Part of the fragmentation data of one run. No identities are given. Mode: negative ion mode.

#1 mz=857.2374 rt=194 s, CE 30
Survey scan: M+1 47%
m/z	Rel. Int.
161.0259	10
173.0471	7
191.0552	34
318.2530	3
341.0903	36
353.0876	42
383.0995	100
485.1347	11
503.1405	20
803.7996	5

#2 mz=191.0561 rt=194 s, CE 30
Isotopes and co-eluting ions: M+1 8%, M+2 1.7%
m/z	Rel. Int.
108.0209	77
109.0293	100
127.0401	70
153.0211	31
171.0280	32
191.0540	73

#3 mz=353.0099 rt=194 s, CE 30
m/z	Rel. Int.
127.0398	4
135.0446	13
173.0454	8
179.0347	4
191.0561	100

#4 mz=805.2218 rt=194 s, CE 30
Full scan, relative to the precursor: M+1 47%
m/z	Rel. Int.
191.0553	100
353.0890	94
361.6794	4

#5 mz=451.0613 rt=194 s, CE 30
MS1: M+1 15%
m/z	Rel. Int.
109.0270	4
179.0338	6
191.0561	100
203.0696	6
205.0517	4
245.0824	8
289.0723	19

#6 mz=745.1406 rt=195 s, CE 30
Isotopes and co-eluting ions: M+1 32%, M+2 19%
m/z	Rel. Int.
191.0539	13
391.0440	100
483.1266	11

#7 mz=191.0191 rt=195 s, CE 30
m/z	Rel. Int.
108.0215	100

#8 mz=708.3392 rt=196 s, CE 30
m/z	Rel. Int.
173.0454	15
174.0490	4
179.0349	11
180.0385	4
191.0560	100
191.1374	3
192.0594	31
353.0878	28
354.0916	28

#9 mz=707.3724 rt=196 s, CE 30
m/z	Rel. Int.
173.0453	16
179.0347	12
191.0560	100
191.1523	2
353.0883	39

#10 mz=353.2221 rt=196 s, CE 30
m/z	Rel. Int.
111.0446	2
127.0397	4
135.0449	12
161.0240	2
173.0453	8
179.0347	4
191.0560	100

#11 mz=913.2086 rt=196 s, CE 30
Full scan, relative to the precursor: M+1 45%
m/z	Rel. Int.
625.1403	27
745.3579	11
761.1590	100
913.2050	43

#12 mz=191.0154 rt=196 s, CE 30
m/z	Rel. Int.
108.0203	89
111.0094	100
111.0453	96
173.0439	60

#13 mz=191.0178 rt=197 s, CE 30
m/z	Rel. Int.
109.0300	23
127.0401	100

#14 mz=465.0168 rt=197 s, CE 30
m/z	Rel. Int.
191.0563	100
192.9958	24
375.0684	11
375.6100	7

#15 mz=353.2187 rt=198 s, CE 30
m/z	Rel. Int.
111.0447	2
127.0398	4
135.0446	11
173.0454	8
179.0347	4
191.0561	100
191.1522	2

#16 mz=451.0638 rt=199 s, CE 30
m/z	Rel. Int.
109.0289	9
123.0457	8
125.0241	33
137.0242	18
149.0227	9
151.0403	15
165.0190	14
179.0350	19
187.0409	18
191.0558	83
202.0642	8
203.0713	58
205.0509	30
212.0490	8
227.0720	11
230.0577	7
245.0823	73
289.0724	100

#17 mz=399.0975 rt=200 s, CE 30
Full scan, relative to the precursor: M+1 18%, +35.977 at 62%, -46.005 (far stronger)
m/z	Rel. Int.
135.0450	9
176.0117	12
191.0364	14
191.0557	100
199.9463	5

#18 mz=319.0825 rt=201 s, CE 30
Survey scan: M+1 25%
m/z	Rel. Int.
125.0238	100

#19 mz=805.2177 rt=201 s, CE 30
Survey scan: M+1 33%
m/z	Rel. Int.
165.0201	11
179.0586	10
191.0560	100
263.0776	19
327.0719	13
353.0884	88
463.0919	14

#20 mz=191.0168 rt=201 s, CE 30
m/z	Rel. Int.
127.0399	100

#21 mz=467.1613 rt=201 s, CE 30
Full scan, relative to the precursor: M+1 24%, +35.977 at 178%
m/z	Rel. Int.
192.0612	7
261.5467	4
409.1208	18
467.1610	100

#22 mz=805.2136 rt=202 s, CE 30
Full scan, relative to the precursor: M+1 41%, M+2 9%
m/z	Rel. Int.
165.0183	36
179.0559	26
191.0553	100
221.0668	12
263.0767	41
327.0753	14
353.0883	79
357.0848	8
358.9008	14
463.0900	16

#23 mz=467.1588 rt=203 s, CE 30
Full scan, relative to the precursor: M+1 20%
m/z	Rel. Int.
191.0562	8
409.1168	16
467.1625	100

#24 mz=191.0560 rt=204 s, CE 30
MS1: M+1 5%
m/z	Rel. Int.
107.0507	100

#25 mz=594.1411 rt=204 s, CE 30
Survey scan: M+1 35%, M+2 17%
m/z	Rel. Int.
128.0339	82
143.0454	40
179.0484	31
272.0878	100
321.0455	89

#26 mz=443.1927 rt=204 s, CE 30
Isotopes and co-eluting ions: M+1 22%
m/z	Rel. Int.
191.0561	100
375.0729	82
443.1973	71

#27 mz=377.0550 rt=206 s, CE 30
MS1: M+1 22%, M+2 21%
m/z	Rel. Int.
135.0460	100
179.0348	43
241.0006	60

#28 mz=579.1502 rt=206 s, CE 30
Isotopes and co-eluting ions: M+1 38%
m/z	Rel. Int.
137.0258	9
161.0611	9
245.0828	38
289.0735	100
303.0879	8

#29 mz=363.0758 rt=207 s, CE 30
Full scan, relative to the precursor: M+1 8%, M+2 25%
m/z	Rel. Int.
363.0770	100

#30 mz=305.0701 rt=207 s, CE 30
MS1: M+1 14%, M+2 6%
m/z	Rel. Int.
225.1132	100

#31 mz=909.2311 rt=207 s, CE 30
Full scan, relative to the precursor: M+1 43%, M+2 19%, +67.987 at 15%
m/z	Rel. Int.
267.0327	11
285.0408	32
611.1595	16
637.1418	27
747.1758	28
909.2361	100

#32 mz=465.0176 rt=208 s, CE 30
m/z	Rel. Int.
125.0238	5
137.0239	23
151.0410	3
165.0560	3
166.0253	4
191.0561	100
191.1423	2
192.9966	47
202.0655	3
219.0655	3
244.0739	6
259.0963	2
270.0531	2
303.0883	26
348.9757	2
385.0616	10

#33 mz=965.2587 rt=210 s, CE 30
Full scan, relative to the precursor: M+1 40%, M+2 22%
m/z	Rel. Int.
383.0990	16
771.1799	79
933.2355	92
965.2606	100

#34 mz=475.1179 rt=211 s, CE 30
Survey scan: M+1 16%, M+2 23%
m/z	Rel. Int.
161.0248	100
179.0358	42
267.0334	51
285.0413	66
383.1002	50

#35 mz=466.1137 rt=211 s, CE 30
m/z	Rel. Int.
137.0233	62
138.0259	27
166.0244	18
166.0589	17
167.0336	15
179.0337	17
191.0567	26
192.0590	12
192.9984	9
193.9961	16
244.0716	8
271.0571	18
283.0255	27
284.0314	22
303.0855	39
304.0913	100

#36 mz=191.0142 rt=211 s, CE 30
m/z	Rel. Int.
108.0227	100
127.0376	99

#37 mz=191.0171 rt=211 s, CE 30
m/z	Rel. Int.
108.0202	100

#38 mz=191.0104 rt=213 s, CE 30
m/z	Rel. Int.
109.0329	100

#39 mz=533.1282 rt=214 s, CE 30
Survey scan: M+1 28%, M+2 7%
m/z	Rel. Int.
135.0455	69
137.0246	13
161.0240	27
173.0450	100
179.0355	58
180.0399	12
189.0391	11
191.0555	93
197.0454	30
207.0504	40
208.0536	19
209.0535	26
219.0297	23
303.0855	23
325.0695	13
335.0785	28
353.0862	27
371.0965	80

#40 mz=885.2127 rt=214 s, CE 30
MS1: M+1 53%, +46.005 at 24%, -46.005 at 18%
m/z	Rel. Int.
207.0522	4
335.0794	4
369.0833	47
531.1158	100
705.1711	6
723.1730	9
885.2098	22

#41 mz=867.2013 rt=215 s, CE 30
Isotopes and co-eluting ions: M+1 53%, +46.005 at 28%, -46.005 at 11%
m/z	Rel. Int.
191.0570	12
339.0525	24
353.0873	22
513.1060	44
675.1389	95
688.2598	12
867.2000	100

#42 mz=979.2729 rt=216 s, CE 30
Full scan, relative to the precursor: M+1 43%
m/z	Rel. Int.
623.1677	8
785.1957	78
817.2258	18
947.2493	20
979.2750	100

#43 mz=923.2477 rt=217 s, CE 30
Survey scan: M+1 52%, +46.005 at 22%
m/z	Rel. Int.
299.0558	12
637.1426	13
743.1894	21
761.1970	100
923.2392	23

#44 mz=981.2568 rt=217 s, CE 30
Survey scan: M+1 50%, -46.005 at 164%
m/z	Rel. Int.
677.1729	74
743.1913	13
745.1600	15
769.1588	32
787.1754	37
787.1917	46
819.2026	27
981.2660	100

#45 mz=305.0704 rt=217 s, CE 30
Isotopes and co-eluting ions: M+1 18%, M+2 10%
m/z	Rel. Int.
147.0806	44
225.1137	100

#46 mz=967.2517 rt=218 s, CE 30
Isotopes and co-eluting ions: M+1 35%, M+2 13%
m/z	Rel. Int.
341.0891	25
383.0983	53
463.0876	21
485.1325	24
503.1414	57
504.1399	8
621.1494	19
639.1566	20
643.1686	7
655.1732	9
773.1924	14
787.1962	14
804.2193	13
805.2103	72
967.2568	100

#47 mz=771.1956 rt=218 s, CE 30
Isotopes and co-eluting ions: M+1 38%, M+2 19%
m/z	Rel. Int.
178.9991	4
284.0325	7
299.0246	1
300.0285	15
301.0352	7
505.1017	2
609.1446	13
771.2001	100

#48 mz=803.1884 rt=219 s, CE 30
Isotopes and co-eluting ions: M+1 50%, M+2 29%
m/z	Rel. Int.
179.0335	30
191.0543	19
297.0395	47
353.0889	100
372.3973	13
423.1054	20
449.0887	54
467.1016	17
479.1158	22
515.1268	17
641.1538	73
675.4569	13
803.1925	76

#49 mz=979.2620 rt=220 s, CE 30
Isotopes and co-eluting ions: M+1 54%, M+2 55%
m/z	Rel. Int.
191.0553	14
353.0883	40
625.1400	100
785.1934	91
817.1954	13
817.2205	13
947.2540	23
979.2758	92

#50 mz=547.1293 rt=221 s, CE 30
m/z	Rel. Int.
134.0365	10
136.0539	5
161.0243	30
173.0466	12
179.0354	10
181.0496	5
191.0560	48
212.0463	7
283.0241	28
284.0325	100
285.0345	10
307.0818	37
308.0873	7
385.0831	12

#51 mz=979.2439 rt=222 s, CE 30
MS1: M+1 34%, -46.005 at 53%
m/z	Rel. Int.
191.0545	15
353.0880	46
353.7896	3
370.1730	4
625.1426	100
785.1938	38
817.2178	6

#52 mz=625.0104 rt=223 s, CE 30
m/z	Rel. Int.
178.9982	4
271.0252	3
299.0198	3
300.0278	100
301.0358	16
445.0783	4

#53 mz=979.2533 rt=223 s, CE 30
m/z	Rel. Int.
191.0557	18
353.0883	20
625.1424	100
717.1646	3
785.1966	65
817.2252	8
947.2556	11

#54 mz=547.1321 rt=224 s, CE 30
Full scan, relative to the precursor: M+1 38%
m/z	Rel. Int.
161.0234	33
173.0460	10
179.0347	19
181.0515	6
191.0567	51
283.0258	27
284.0324	100
285.0378	14
307.0821	23
353.0910	12
385.0880	8
446.0882	20

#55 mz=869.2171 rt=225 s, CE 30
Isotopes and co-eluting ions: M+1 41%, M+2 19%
m/z	Rel. Int.
173.0456	6
179.0361	6
191.0549	18
353.0894	38
515.1211	76
533.1309	12
689.1682	11
707.1851	100
869.2203	85

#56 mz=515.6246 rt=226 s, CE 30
m/z	Rel. Int.
135.0445	25
136.0482	8
137.0241	4
155.0353	8
156.0378	4
161.0240	14
162.0270	8
173.0452	95
174.0488	34
179.0346	100
180.0382	42
191.0558	71
191.1394	3
192.0590	25
335.0782	6
336.0811	11
353.0879	19
354.0923	24

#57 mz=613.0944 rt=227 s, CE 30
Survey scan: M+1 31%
m/z	Rel. Int.
161.0235	7
173.0454	9
179.0344	18
191.0556	39
253.7352	4
289.0704	14
353.0887	100
353.1763	5
515.1220	40
516.1233	7

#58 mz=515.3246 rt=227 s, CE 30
m/z	Rel. Int.
135.0449	28
137.0241	2
155.0346	7
161.0241	12
173.0452	60
179.0348	97
191.0559	100
335.0778	6
353.0880	23

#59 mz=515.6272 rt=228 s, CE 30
m/z	Rel. Int.
135.0448	24
136.0480	8
155.0354	5
161.0241	9
162.0275	5
173.0452	51
174.0486	18
179.0348	86
180.0383	42
191.0560	100
192.0594	31
335.0772	4
336.0803	5
353.0880	12
354.0919	20

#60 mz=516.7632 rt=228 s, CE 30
m/z	Rel. Int.
135.0447	26
136.0483	9
155.0342	6
161.0244	13
173.0452	58
174.0488	20
175.0497	24
179.0346	82
180.0380	47
181.0397	38
191.0562	100
192.0597	47
193.0611	43
337.0834	5
353.0868	12
354.0906	12
355.0960	32
515.1191	9

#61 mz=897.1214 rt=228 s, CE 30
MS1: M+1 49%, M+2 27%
m/z	Rel. Int.
301.0353	80
353.0891	5
380.9927	100
515.1195	25
516.1227	7

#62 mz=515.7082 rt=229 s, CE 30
m/z	Rel. Int.
135.0448	18
136.0478	6
155.0350	4
161.0241	7
162.0269	3
173.0453	39
174.0489	15
179.0350	73
180.0381	38
191.0562	100
191.1368	4
192.0596	37
335.0769	2
336.0809	5
353.0878	14
354.0914	23

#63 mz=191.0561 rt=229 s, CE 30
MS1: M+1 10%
m/z	Rel. Int.
109.0285	100

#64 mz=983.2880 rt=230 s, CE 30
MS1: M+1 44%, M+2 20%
m/z	Rel. Int.
353.0904	3
467.1600	100
467.2757	4
515.1190	17
516.1249	5

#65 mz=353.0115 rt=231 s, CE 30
m/z	Rel. Int.
111.0446	4
127.0396	5
134.0368	5
135.0449	71
171.0305	3
173.0451	11
179.0351	26
191.0556	100
191.1298	3

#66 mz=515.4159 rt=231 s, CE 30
m/z	Rel. Int.
135.0448	30
137.0238	3
155.0345	5
161.0241	7
173.0453	74
179.0348	100
191.0560	98
335.0774	3
353.0882	29

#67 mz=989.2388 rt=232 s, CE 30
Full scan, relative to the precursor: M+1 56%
m/z	Rel. Int.
353.0884	38
473.1066	3
515.1208	100
516.1222	3
517.1252	2

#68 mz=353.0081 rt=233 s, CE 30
m/z	Rel. Int.
100.9958	2
107.0491	4
127.0400	6
133.0297	5
134.0369	7
135.0448	100
161.0244	6
173.0447	36
179.0355	41
191.0558	97

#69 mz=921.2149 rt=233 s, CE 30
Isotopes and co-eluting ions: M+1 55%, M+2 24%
m/z	Rel. Int.
405.0872	100
405.2124	3
515.1210	5

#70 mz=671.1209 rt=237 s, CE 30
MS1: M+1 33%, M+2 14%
m/z	Rel. Int.
173.0454	54
179.0342	36
191.0551	71
216.0120	35
247.0544	59
260.0014	15
273.0349	100
291.0414	23
317.0260	14
335.0340	49
335.0792	13
353.0895	49
465.0970	9
491.0764	10
509.0872	67
515.1182	24
576.0580	4
597.0925	5

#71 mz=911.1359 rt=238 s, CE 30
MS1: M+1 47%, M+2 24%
m/z	Rel. Int.
300.0265	3
315.0507	19
395.0086	100
395.1393	3

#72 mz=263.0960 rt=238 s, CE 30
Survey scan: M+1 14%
m/z	Rel. Int.
133.0690	100
161.8103	4
186.0060	8
224.0531	4

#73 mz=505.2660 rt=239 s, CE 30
m/z	Rel. Int.
151.0019	11
255.1954	9
271.0244	24
300.0271	100
301.0350	48

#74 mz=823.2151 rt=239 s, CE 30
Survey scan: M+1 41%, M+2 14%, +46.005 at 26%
m/z	Rel. Int.
173.0461	4
263.0954	9
306.1086	4
353.0886	100
405.0844	2
515.1215	63

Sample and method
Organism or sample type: Ipomoea batatas
Instrument: Shimadzu LCMS-9030
Study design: Leaf metabolite profiles of four sweet potato cultivars grown in a randomized block trial in South Africa were compared by untargeted LC-MS. The aim was to find biochemical differences between cultivars.
This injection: method: reversed-phase C18, negative mode, Shimadzu LCMS-9030 qTOF; extract: 80% methanol; strain: Bellevue; material: leaves; number: 1
Project: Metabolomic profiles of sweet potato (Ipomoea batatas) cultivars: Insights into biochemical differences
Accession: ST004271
